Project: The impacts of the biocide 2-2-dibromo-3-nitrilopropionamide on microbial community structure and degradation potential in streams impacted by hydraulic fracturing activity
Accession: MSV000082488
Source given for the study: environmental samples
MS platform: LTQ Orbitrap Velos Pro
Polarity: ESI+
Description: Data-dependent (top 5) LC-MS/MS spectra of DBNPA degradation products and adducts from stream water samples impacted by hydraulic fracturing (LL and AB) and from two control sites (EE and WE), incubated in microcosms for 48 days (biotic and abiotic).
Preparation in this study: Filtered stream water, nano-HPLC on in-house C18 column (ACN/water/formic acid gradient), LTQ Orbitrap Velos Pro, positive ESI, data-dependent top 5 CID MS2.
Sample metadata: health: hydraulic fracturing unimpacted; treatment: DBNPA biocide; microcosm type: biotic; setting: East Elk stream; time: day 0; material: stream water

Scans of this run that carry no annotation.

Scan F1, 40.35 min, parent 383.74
361.7308 [1.00]; 366.0613 [0.92]; 286.6861 [0.73]; 339.7176 [0.61]; 308.6993 [0.54]; 264.1810 [0.41]; 330.7123 [0.39]; 352.7253 [0.15]; 351.0698 [0.14]; 365.9457 [0.13]; 374.7387 [0.10]; 220.1549 [0.10]; 340.1080 [0.10]; 364.9619 [0.10]; 317.7047 [0.08]; 365.0886 [0.07]; 352.2335 [0.06]; 133.0861 [0.06]; 308.2068 [0.06]; 321.9573 [0.05]; 339.9665 [0.04]; 357.0191 [0.04]; 356.0566 [0.04]; 246.1699 [0.03]; 365.0722 [0.03]; 365.9971 [0.03]

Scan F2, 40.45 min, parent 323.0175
323.0194 [1.00]; 295.0244 [0.52]; 251.0345 [0.42]; 305.0283 [0.23]; 223.0396 [0.05]

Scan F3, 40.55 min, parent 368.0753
350.0666 [1.00]; 351.0700 [0.12]; 322.0355 [0.08]

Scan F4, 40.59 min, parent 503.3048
459.2808 [1.00]; 415.2544 [0.75]; 177.1125 [0.49]; 309.1913 [0.43]; 265.1649 [0.39]; 221.1387 [0.37]; 353.2176 [0.30]; 371.2282 [0.28]; 458.1355 [0.25]; 397.2438 [0.22]; 327.2017 [0.17]; 485.2965 [0.17]; 283.1757 [0.16]; 133.0861 [0.11]; 281.0515 [0.11]; 441.2701 [0.08]; 239.1493 [0.08]; 415.0381 [0.07]; 175.0968 [0.07]; 223.1545 [0.06]; 267.1807 [0.06]; 219.1232 [0.04]; 311.2068 [0.04]; 299.0615 [0.04]

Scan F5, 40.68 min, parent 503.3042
468.0355 [1.00]; 487.2393 [0.83]; 460.2841 [0.58]; 416.2586 [0.44]; 412.0453 [0.43]; 459.2811 [0.29]; 177.1125 [0.24]; 487.2744 [0.23]; 310.1950 [0.22]; 384.0499 [0.20]; 441.2347 [0.18]; 487.0928 [0.16]; 486.1158 [0.14]; 282.0508 [0.14]; 354.2212 [0.14]; 486.3000 [0.14]; 328.2044 [0.12]; 178.1154 [0.12]; 281.0513 [0.12]; 415.2543 [0.12]; 372.2324 [0.11]; 221.1380 [0.11]; 309.1905 [0.11]; 265.1657 [0.10]; 222.1418 [0.10]; 459.1396 [0.10]; 416.0387 [0.10]; 235.1173 [0.09]

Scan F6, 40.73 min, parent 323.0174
304.0244 [1.00]; 323.0190 [0.61]; 295.0241 [0.41]; 251.0342 [0.32]; 305.0278 [0.22]; 223.0393 [0.04]

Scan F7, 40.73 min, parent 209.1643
100.1121 [1.00]; 139.0867 [0.97]; 127.0867 [0.63]; 209.1650 [0.17]; 110.0601 [0.13]; 192.1384 [0.09]; 190.9333 [0.07]; 83.0855 [0.07]; 96.0808 [0.06]; 84.0808 [0.05]; 82.0651 [0.05]

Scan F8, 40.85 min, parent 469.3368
451.3285 [1.00]; 302.2443 [0.47]; 353.2076 [0.41]; 243.1708 [0.40]; 226.1442 [0.36]; 452.3322 [0.27]; 209.1653 [0.25]; 335.1970 [0.12]; 168.1022 [0.12]; 343.3073 [0.12]; 227.1758 [0.11]; 284.2338 [0.08]; 303.2477 [0.08]; 433.3182 [0.07]; 210.1492 [0.07]; 354.2110 [0.07]; 394.2709 [0.05]; 227.1476 [0.05]; 208.1336 [0.05]; 244.1741 [0.05]; 228.1598 [0.04]; 412.2813 [0.03]; 210.1685 [0.03]

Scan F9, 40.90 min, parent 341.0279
324.0869 [1.00]; 324.0225 [0.88]; 323.0193 [0.74]; 297.1909 [0.64]; 324.9868 [0.28]; 323.0360 [0.16]; 325.9868 [0.15]; 324.2650 [0.14]; 333.2517 [0.08]; 267.9618 [0.08]; 295.9919 [0.06]; 323.2533 [0.05]; 323.1966 [0.04]; 313.0542 [0.04]; 325.1852 [0.04]; 332.2616 [0.03]; 295.0428 [0.03]

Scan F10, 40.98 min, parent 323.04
304.0245 [1.00]; 295.0242 [0.46]; 251.0343 [0.37]; 305.0280 [0.23]; 223.0394 [0.04]

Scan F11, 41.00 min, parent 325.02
296.0276 [1.00]; 325.0246 [0.76]; 252.0377 [0.75]; 306.0303 [0.28]; 251.0344 [0.10]; 224.0428 [0.09]; 295.0243 [0.06]

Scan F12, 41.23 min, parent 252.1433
104.1071 [1.00]; 223.0393 [0.54]; 179.0494 [0.45]; 132.1021 [0.32]; 175.0028 [0.27]; 224.0426 [0.17]; 151.0544 [0.17]; 180.0527 [0.14]; 195.0443 [0.11]; 167.0494 [0.11]; 139.0544 [0.09]; 243.0661 [0.07]; 176.0061 [0.06]; 207.0444 [0.05]; 152.0578 [0.05]; 196.0475 [0.03]

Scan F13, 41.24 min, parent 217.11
155.0704 [1.00]; 173.0810 [0.46]; 199.0967 [0.45]; 111.0442 [0.06]; 136.0633 [0.05]; 111.0805 [0.03]

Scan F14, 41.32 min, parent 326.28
210.1491 [1.00]; 209.1652 [0.21]; 227.1758 [0.20]; 308.2701 [0.12]; 182.1542 [0.10]; 298.0321 [0.09]; 280.0872 [0.07]; 254.0422 [0.04]

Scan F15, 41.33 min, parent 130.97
112.9559 [1.00]; 130.9665 [0.57]

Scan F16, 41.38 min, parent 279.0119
185.9551 [1.00]; 251.0341 [0.82]; 195.0443 [0.41]; 179.0494 [0.40]; 207.0442 [0.38]; 223.0392 [0.25]; 250.0501 [0.08]; 269.7203 [0.05]; 199.0867 [0.05]; 261.9864 [0.04]; 269.0445 [0.04]; 279.0127 [0.04]; 235.0388 [0.03]

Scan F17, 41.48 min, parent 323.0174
323.0193 [1.00]; 295.0243 [0.52]; 251.0344 [0.41]; 305.0282 [0.25]; 223.0395 [0.05]

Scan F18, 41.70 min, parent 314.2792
198.1491 [1.00]; 209.1651 [0.81]; 227.1757 [0.49]; 296.2700 [0.34]; 170.1542 [0.15]; 100.1121 [0.06]

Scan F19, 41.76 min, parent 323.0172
304.0242 [1.00]; 323.0188 [0.53]; 295.0239 [0.36]; 251.0341 [0.27]; 305.0277 [0.22]; 223.0391 [0.03]

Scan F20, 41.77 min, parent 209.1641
100.1121 [1.00]; 139.0866 [0.95]; 127.0867 [0.61]; 209.1650 [0.15]; 110.0601 [0.11]; 192.1384 [0.09]; 190.9333 [0.06]; 83.0855 [0.06]; 96.0808 [0.06]; 84.0808 [0.05]; 82.0651 [0.04]; 98.0965 [0.04]

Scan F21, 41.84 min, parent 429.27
341.0185 [1.00]; 318.9227 [0.89]; 385.2439 [0.88]; 341.2175 [0.80]; 147.1019 [0.71]; 177.1125 [0.55]; 133.0862 [0.52]; 265.1649 [0.37]; 221.1387 [0.37]; 309.1913 [0.33]; 359.0290 [0.29]; 411.0617 [0.23]; 297.1912 [0.21]; 208.9535 [0.19]; 353.2174 [0.16]; 253.1651 [0.13]; 410.3290 [0.13]; 411.2594 [0.10]; 384.0718 [0.10]; 323.2067 [0.09]; 191.1280 [0.08]; 279.1807 [0.06]; 235.1548 [0.05]; 209.1386 [0.05]; 175.0968 [0.05]; 223.1543 [0.04]; 412.1037 [0.04]; 412.0461 [0.04]

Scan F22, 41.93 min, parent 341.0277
324.0869 [1.00]; 333.7439 [0.70]; 324.0224 [0.69]; 323.0193 [0.51]; 182.1905 [0.27]; 324.9865 [0.18]; 323.0365 [0.14]; 210.1490 [0.11]; 324.2643 [0.08]; 333.2518 [0.08]; 324.7388 [0.08]; 325.9868 [0.08]; 297.1906 [0.06]; 270.2121 [0.06]; 267.9615 [0.05]; 295.9929 [0.05]; 309.2542 [0.04]; 199.2169 [0.04]; 332.2626 [0.04]; 182.1543 [0.04]; 323.1963 [0.03]

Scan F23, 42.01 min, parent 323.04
304.0244 [1.00]; 295.0241 [0.37]; 251.0342 [0.28]; 305.0278 [0.20]; 223.0392 [0.03]

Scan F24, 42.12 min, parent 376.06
341.0294 [1.00]; 359.0400 [0.54]; 323.0186 [0.16]; 305.0084 [0.04]

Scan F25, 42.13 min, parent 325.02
296.0277 [1.00]; 325.0247 [0.77]; 252.0377 [0.75]; 306.0304 [0.34]; 251.0345 [0.09]; 224.0428 [0.08]; 295.0244 [0.06]; 279.0295 [0.04]

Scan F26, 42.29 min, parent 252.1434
104.1071 [1.00]; 223.0393 [0.47]; 179.0494 [0.45]; 132.1021 [0.37]; 175.0028 [0.23]; 151.0545 [0.18]; 224.0426 [0.16]; 180.0527 [0.14]; 195.0443 [0.10]; 167.0493 [0.09]; 243.0661 [0.09]; 139.0544 [0.07]; 207.0443 [0.05]; 176.0061 [0.05]; 152.0577 [0.05]; 168.0528 [0.03]; 196.0478 [0.03]; 243.1143 [0.03]

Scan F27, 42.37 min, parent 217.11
155.0703 [1.00]; 173.0809 [0.48]; 199.0966 [0.45]; 111.0441 [0.06]; 203.1649 [0.05]; 111.0805 [0.04]; 136.0632 [0.04]

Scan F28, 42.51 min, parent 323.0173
323.0191 [1.00]; 295.0241 [0.51]; 251.0343 [0.41]; 305.0280 [0.28]; 223.0394 [0.05]

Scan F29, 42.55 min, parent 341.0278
276.7281 [1.00]; 210.1492 [0.39]; 331.2544 [0.33]; 277.2298 [0.32]; 227.1758 [0.26]; 331.7560 [0.11]; 209.1651 [0.09]; 228.1598 [0.07]; 211.1525 [0.04]; 322.0350 [0.04]

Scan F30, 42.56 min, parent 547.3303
503.3070 [1.00]; 459.2808 [0.74]; 309.1913 [0.46]; 177.1125 [0.44]; 265.1649 [0.38]; 221.1387 [0.37]; 353.2174 [0.37]; 415.2543 [0.30]; 504.3102 [0.23]; 327.2017 [0.22]; 371.2281 [0.22]; 397.2439 [0.22]; 460.2842 [0.15]; 283.1756 [0.15]; 441.2701 [0.13]; 529.3224 [0.13]; 267.1807 [0.08]; 175.0968 [0.07]; 223.1544 [0.07]; 310.1946 [0.07]; 354.2208 [0.07]; 219.1230 [0.06]; 311.2067 [0.06]; 239.1492 [0.05]; 485.2966 [0.05]; 442.2736 [0.05]; 416.2578 [0.05]; 266.1685 [0.04]

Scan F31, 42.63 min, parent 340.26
276.7281 [1.00]; 210.1492 [0.33]; 331.2545 [0.29]; 227.1758 [0.24]; 322.0351 [0.20]; 277.2298 [0.09]; 209.1652 [0.05]; 228.1597 [0.05]; 267.7229 [0.04]

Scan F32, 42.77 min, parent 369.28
351.0699 [1.00]; 253.1552 [0.83]; 351.2761 [0.57]; 209.1653 [0.54]; 227.1759 [0.22]; 225.1602 [0.16]; 350.0669 [0.15]; 226.1918 [0.05]; 325.2968 [0.04]; 323.0384 [0.04]

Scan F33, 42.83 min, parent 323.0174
304.0244 [1.00]; 323.0190 [0.42]; 295.0241 [0.30]; 251.0342 [0.23]; 305.0279 [0.22]

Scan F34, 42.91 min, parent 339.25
275.7203 [1.00]; 330.2467 [0.77]; 210.1492 [0.21]; 276.2220 [0.16]; 330.7489 [0.13]; 321.0034 [0.09]; 211.1525 [0.08]; 227.1758 [0.08]; 226.1679 [0.06]; 324.2650 [0.06]; 266.7151 [0.05]; 226.1441 [0.04]; 212.1555 [0.04]

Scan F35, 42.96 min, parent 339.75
275.7203 [1.00]; 330.2466 [0.76]; 276.2219 [0.25]; 330.7487 [0.24]; 210.1492 [0.18]; 227.1757 [0.07]; 321.0033 [0.07]; 324.2649 [0.05]; 226.1679 [0.05]; 211.1524 [0.05]; 266.7151 [0.04]; 226.1441 [0.04]

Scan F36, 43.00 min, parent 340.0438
331.2506 [1.00]; 276.7281 [1.00]; 210.1492 [0.57]; 323.0194 [0.49]; 277.2303 [0.40]; 276.2220 [0.36]; 227.1758 [0.33]; 322.0351 [0.23]; 331.7553 [0.22]; 324.2651 [0.17]; 209.1651 [0.16]; 324.9870 [0.16]; 323.0378 [0.15]; 211.1526 [0.15]; 323.2808 [0.13]; 322.0063 [0.10]; 228.1596 [0.10]; 322.0709 [0.10]; 275.7206 [0.09]; 228.1789 [0.06]; 277.7318 [0.06]; 322.2489 [0.06]; 225.1604 [0.04]; 267.7235 [0.04]; 332.2581 [0.04]; 289.7174 [0.03]; 323.1978 [0.03]

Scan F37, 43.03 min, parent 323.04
304.0243 [1.00]; 295.0240 [0.28]; 251.0342 [0.23]; 305.0278 [0.20]

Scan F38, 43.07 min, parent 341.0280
324.0869 [1.00]; 323.0194 [0.28]; 324.0228 [0.18]; 277.7315 [0.15]; 324.9868 [0.14]; 324.2649 [0.13]; 323.0370 [0.08]; 323.2805 [0.07]; 332.2580 [0.07]; 227.1756 [0.07]; 325.9870 [0.06]; 209.1651 [0.06]; 277.2297 [0.06]; 333.2517 [0.05]; 229.1550 [0.04]; 210.1494 [0.03]

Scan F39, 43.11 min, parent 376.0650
357.2289 [1.00]; 366.7911 [0.31]; 339.2186 [0.14]; 305.0084 [0.10]; 358.0350 [0.07]; 355.2229 [0.07]; 312.2651 [0.05]; 347.0394 [0.04]; 348.0984 [0.04]; 332.0557 [0.03]; 367.2938 [0.03]

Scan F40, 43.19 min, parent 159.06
96.9610 [1.00]; 114.9716 [0.27]; 117.0547 [0.20]; 128.9509 [0.17]; 124.9672 [0.16]; 99.0441 [0.10]; 131.0523 [0.04]; 100.9558 [0.03]; 57.0335 [0.03]

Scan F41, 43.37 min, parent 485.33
453.3445 [1.00]; 467.3598 [0.96]; 337.2127 [0.52]; 210.1493 [0.44]; 209.1653 [0.41]; 259.2021 [0.41]; 435.3340 [0.35]; 343.3074 [0.26]; 369.2390 [0.19]; 449.3131 [0.17]; 336.2287 [0.17]; 227.1759 [0.15]; 242.1755 [0.11]; 431.3025 [0.09]; 228.1598 [0.08]; 423.3340 [0.08]; 325.2967 [0.07]; 226.1918 [0.06]; 182.1543 [0.05]; 468.3073 [0.04]; 326.2808 [0.03]; 417.3231 [0.03]; 354.2393 [0.03]

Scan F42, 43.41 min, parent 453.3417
435.3344 [1.00]; 453.3448 [0.33]; 436.3377 [0.30]; 336.2291 [0.22]; 209.1655 [0.22]; 226.1921 [0.11]; 210.1495 [0.08]; 417.3241 [0.05]

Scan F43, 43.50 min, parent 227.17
209.1651 [1.00]; 213.1781 [0.24]; 100.1122 [0.10]; 218.1703 [0.07]

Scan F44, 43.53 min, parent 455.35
436.3373 [1.00]; 455.3507 [0.63]; 209.1655 [0.30]; 337.2324 [0.29]; 210.1687 [0.28]; 437.3404 [0.19]; 336.2291 [0.10]; 227.1954 [0.10]; 226.1920 [0.10]; 418.3269 [0.10]; 211.1527 [0.08]; 210.1494 [0.08]; 327.2847 [0.05]; 338.2348 [0.03]

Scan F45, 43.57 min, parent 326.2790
308.2701 [1.00]; 210.1492 [0.99]; 209.1653 [0.96]; 227.1758 [0.47]; 326.2808 [0.38]; 182.1543 [0.14]; 100.1122 [0.11]; 199.2174 [0.06]; 309.2542 [0.04]; 192.1386 [0.04]; 182.1907 [0.04]; 297.0298 [0.03]

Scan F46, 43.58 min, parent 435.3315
336.2286 [1.00]; 337.2321 [0.67]; 226.1918 [0.54]; 418.3265 [0.32]; 417.3231 [0.29]; 209.1653 [0.27]; 227.1952 [0.18]; 210.1493 [0.17]; 210.1686 [0.10]; 211.1525 [0.07]; 335.2448 [0.06]; 228.1597 [0.05]; 326.2807 [0.04]

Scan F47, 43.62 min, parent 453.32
435.3343 [1.00]; 336.2291 [0.19]; 209.1655 [0.17]; 436.3377 [0.14]; 226.1920 [0.10]; 210.1495 [0.06]; 417.3239 [0.05]

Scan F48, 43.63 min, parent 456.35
437.3399 [1.00]; 438.3426 [0.57]; 210.1685 [0.29]; 209.1652 [0.21]; 338.2349 [0.20]; 211.1719 [0.12]; 337.2321 [0.12]; 227.1952 [0.08]; 436.3372 [0.07]; 226.1917 [0.07]; 211.1524 [0.06]; 339.2372 [0.06]; 419.3295 [0.06]; 210.1489 [0.05]; 435.3342 [0.04]; 228.1987 [0.04]; 336.2287 [0.03]; 212.1557 [0.03]

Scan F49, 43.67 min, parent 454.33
435.3338 [1.00]; 436.3372 [0.70]; 209.1653 [0.31]; 336.2285 [0.20]; 226.1918 [0.11]; 210.1492 [0.07]; 337.2322 [0.06]; 210.1685 [0.05]; 417.3229 [0.05]

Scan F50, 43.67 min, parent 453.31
435.3337 [1.00]; 336.2287 [0.14]; 209.1653 [0.13]; 226.1918 [0.07]; 210.1493 [0.04]; 417.3234 [0.04]

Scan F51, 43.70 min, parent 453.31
435.3337 [1.00]; 336.2287 [0.13]; 209.1653 [0.12]; 226.1918 [0.06]; 210.1493 [0.04]; 417.3234 [0.03]
